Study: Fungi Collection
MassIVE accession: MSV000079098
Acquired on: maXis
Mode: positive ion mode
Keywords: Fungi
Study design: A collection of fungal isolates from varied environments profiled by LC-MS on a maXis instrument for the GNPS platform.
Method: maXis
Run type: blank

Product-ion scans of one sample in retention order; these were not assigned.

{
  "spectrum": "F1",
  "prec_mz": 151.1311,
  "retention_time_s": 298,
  "mass_to_charge": [151.1294,138.0183,136.1066,135.1017,134.0975,120.0850,99.0167],
  "i": [25,18,9,100,28,28,18]
}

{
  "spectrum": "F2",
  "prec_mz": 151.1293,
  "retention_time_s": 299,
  "mass_to_charge": [151.1323,149.1220,138.0071,136.1059,135.1050,134.9359,134.0977,131.9916,129.0046,120.0840],
  "i": [64,11,13,48,100,16,36,12,12,28]
}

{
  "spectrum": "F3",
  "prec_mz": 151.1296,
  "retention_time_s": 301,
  "mass_to_charge": [151.1329,139.0070,138.0234,136.1055,135.1041,134.0967,132.0115,129.0096,123.0088,120.0741,108.0196,99.0075],
  "i": [21,15,17,38,100,59,11,10,10,18,31,10]
}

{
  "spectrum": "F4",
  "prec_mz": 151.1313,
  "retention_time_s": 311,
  "mass_to_charge": [139.0142,138.0918,138.0126,136.1096,135.1036,134.0953,132.0073,120.0826,105.0654],
  "i": [10,12,18,37,100,49,15,17,10]
}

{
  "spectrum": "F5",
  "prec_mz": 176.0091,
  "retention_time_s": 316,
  "mass_to_charge": [156.9702,147.0041,146.0065,137.9987,136.9996,125.0132,118.0065,117.0065,116.0059,108.9958,108.0002,106.9993,98.9906,97.9943],
  "i": [5,15,32,11,35,14,4,12,100,4,6,28,6,34]
}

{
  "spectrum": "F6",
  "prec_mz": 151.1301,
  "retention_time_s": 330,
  "mass_to_charge": [151.1282,148.1141,136.1060,135.1017,134.0940,132.0009,130.0020,129.0087,122.1008,120.0796,108.0137],
  "i": [26,7,20,100,28,8,7,15,10,14,9]
}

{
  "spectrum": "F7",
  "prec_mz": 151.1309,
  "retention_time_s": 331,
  "mass_to_charge": [151.1318,141.9874,138.0147,137.1039,136.1056,135.1043,134.0954,122.1002,120.0780,118.0800,118.0055,108.0183,99.0147],
  "i": [16,10,11,7,32,100,28,13,28,14,8,8,7]
}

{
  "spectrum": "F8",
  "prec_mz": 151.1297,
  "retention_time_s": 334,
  "mass_to_charge": [136.1087,135.1052,134.0976,132.0064,122.0980,120.0841,109.0186,108.0173,99.0109],
  "i": [6,100,19,6,5,5,6,6,6]
}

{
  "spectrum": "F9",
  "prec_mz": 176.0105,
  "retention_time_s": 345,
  "mass_to_charge": [156.9566,147.0034,146.0064,137.9983,137.0009,125.0123,118.9993,117.9980,117.0034,116.0055,107.9982,106.9996,98.9890,97.9943],
  "i": [10,5,41,11,33,29,6,11,5,100,10,46,7,27]
}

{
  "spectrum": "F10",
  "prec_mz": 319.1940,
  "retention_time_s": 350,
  "mass_to_charge": [258.9979,242.9768,240.9841,201.0042,198.9968,182.9802,180.9813,164.9666,162.9736,134.9802,120.1044],
  "i": [3,5,27,4,7,3,26,6,100,4,4]
}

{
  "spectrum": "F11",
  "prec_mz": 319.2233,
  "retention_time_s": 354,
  "mass_to_charge": [319.2278,259.0036,258.9758,242.9825,241.9980,240.9848,199.0024,180.9831,164.9674,163.9741,162.9749,134.9711],
  "i": [5,4,8,7,7,76,9,34,7,8,100,4]
}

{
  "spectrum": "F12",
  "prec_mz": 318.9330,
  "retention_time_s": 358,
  "mass_to_charge": [259.0012,242.9816,241.9972,241.0611,240.9853,198.9987,198.9813,182.9704,181.9950,180.9837,163.9790,162.9724,159.9975],
  "i": [5,17,22,6,92,9,8,6,5,56,8,100,5]
}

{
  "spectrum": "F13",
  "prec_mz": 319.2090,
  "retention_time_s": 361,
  "mass_to_charge": [258.9877,242.9721,240.9891,203.9883,198.9952,182.9789,181.9822,180.9823,164.9733,163.9782,162.9715],
  "i": [8,6,41,7,9,5,5,39,6,5,100]
}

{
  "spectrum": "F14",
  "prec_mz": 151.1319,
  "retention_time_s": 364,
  "mass_to_charge": [139.0219,138.0136,136.1074,135.1039,134.0959,122.9722,120.0799],
  "i": [7,13,11,100,48,5,17]
}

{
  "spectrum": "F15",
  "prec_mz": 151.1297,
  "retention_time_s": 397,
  "mass_to_charge": [151.1302,138.0156,136.1086,135.1029,134.9386,134.0973,121.0868,120.0812,119.0700,107.0790,91.0566],
  "i": [15,4,30,100,4,42,4,9,4,4,4]
}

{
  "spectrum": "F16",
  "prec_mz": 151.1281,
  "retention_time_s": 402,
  "mass_to_charge": [151.1307,148.1082,138.0235,136.1046,135.1025,134.0960,120.0822,106.0614],
  "i": [22,4,5,11,100,34,7,6]
}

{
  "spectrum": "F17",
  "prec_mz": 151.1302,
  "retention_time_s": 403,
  "mass_to_charge": [151.1277,138.0223,136.1093,135.1043,134.0957,132.0030,130.0141,121.0783,120.0794,119.0756,106.0691],
  "i": [23,3,42,100,49,6,4,4,16,4,3]
}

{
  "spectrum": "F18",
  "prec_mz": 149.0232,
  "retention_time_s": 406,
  "mass_to_charge": [149.0195,146.9775,136.1083,135.1043,134.0952,123.9660,120.0827,116.0022,108.0132,107.0899,107.0648,105.9538],
  "i": [7,4,6,100,29,9,13,6,4,4,6,7]
}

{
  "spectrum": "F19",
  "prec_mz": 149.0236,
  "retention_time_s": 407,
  "mass_to_charge": [149.0233,136.1107,135.1046,134.0960,133.9626,132.0752,124.9731,123.9661,121.0301,120.0839,108.0268,106.0617,105.9555,94.0631],
  "i": [20,11,100,27,9,8,6,7,8,9,6,5,9,7]
}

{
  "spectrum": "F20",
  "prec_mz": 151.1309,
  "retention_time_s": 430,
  "mass_to_charge": [151.1290,139.0010,136.1072,135.1040,134.0981,122.0951,121.0845,120.0790,119.0645,118.0751,117.0583,109.0198,106.0683,99.0118],
  "i": [30,3,18,100,52,3,5,13,4,3,3,4,3,4]
}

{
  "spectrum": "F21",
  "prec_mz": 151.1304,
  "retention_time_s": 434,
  "mass_to_charge": [151.1321,137.1036,136.1064,135.1045,134.0965,132.0804,128.0256,121.0876,120.0816,116.9332,108.0143,94.0736,93.0708,91.0472],
  "i": [27,3,12,100,38,4,3,6,17,2,3,4,3,3]
}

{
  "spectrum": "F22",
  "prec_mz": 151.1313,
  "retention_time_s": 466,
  "mass_to_charge": [151.1292,149.1262,148.1159,138.0172,137.1054,136.1044,135.1048,134.0961,122.0931,120.0769,107.0756,106.0650,105.0585,91.0571],
  "i": [34,4,2,3,3,20,100,39,4,9,7,4,3,3]
}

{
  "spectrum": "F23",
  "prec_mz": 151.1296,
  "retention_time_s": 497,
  "mass_to_charge": [151.1283,136.1058,135.1036,134.0955,121.0848,120.0798,108.0883,107.0698],
  "i": [24,14,100,36,3,13,2,2]
}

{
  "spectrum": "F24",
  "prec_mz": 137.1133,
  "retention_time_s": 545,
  "mass_to_charge": [137.1147,135.1045,134.0957,122.0954,121.0871],
  "i": [14,41,22,15,100]
}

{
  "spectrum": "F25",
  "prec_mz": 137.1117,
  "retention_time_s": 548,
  "mass_to_charge": [137.1091,135.1004,134.0974,122.0909,121.0872,120.0770,117.9629,106.0643],
  "i": [21,30,16,17,100,32,9,22]
}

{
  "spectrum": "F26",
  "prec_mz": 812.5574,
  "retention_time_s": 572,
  "mass_to_charge": [809.5539,645.5045,151.1354,150.1266,135.1008],
  "i": [7,4,19,100,13]
}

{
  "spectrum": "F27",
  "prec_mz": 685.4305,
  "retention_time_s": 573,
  "mass_to_charge": [685.4328,683.4343],
  "i": [100,4]
}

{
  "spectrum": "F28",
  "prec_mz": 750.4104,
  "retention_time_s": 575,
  "mass_to_charge": [748.5356,748.4691,747.5172,747.4608,713.3784,712.3812,711.3723,710.3787,709.3830,695.2889,693.3531,367.1314,331.1483],
  "i": [7,6,5,5,6,10,38,45,100,9,6,6,5]
}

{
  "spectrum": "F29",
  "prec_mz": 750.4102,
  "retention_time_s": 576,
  "mass_to_charge": [748.4849,747.6171,712.3943,711.3855,710.3896,709.3835,701.4302,693.3585,693.3049,685.4977,631.4030,333.0542],
  "i": [8,5,20,41,40,100,5,6,5,5,5,5]
}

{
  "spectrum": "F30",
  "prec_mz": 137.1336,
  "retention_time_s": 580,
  "mass_to_charge": [137.1308,135.1253,134.1165,122.1076,121.1032,120.0965,108.1000,107.0769,106.0757],
  "i": [33,47,19,14,100,22,10,7,17]
}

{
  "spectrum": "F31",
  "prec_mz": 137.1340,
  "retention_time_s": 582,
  "mass_to_charge": [137.1347,135.1226,134.1160,122.1043,121.1070,120.0968,106.0773,103.0668],
  "i": [17,48,18,13,100,39,10,8]
}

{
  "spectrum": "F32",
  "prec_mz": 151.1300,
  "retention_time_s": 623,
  "mass_to_charge": [151.1291,136.1026,135.1037,134.0983,128.0220,122.0939,120.0767,118.9748,110.0042],
  "i": [31,31,100,26,10,9,15,16,9]
}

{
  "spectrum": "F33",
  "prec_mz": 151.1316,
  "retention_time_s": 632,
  "mass_to_charge": [151.1337,136.1036,135.1044,134.0962,132.0060,120.0840,107.0652],
  "i": [45,43,100,46,28,13,20]
}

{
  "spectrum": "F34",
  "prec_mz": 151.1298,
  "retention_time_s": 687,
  "mass_to_charge": [151.1268,139.0556,136.1090,135.1051,134.9850,134.0945,132.0867,132.0004,120.0836,110.0088],
  "i": [16,4,17,100,4,31,5,5,24,5]
}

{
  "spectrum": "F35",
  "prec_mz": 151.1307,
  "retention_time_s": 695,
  "mass_to_charge": [151.1338,148.1194,137.1058,136.1070,135.1038,134.0932,122.0900,121.0914,120.0816,110.9809,108.0832],
  "i": [22,5,5,15,100,18,5,4,27,6,6]
}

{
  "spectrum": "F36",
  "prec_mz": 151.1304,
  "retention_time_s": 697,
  "mass_to_charge": [151.1278,148.1109,137.1055,136.1057,135.1039,134.0952,122.0925,120.0787,112.9637,107.0702,104.0530],
  "i": [16,4,5,12,100,41,5,17,7,5,4]
}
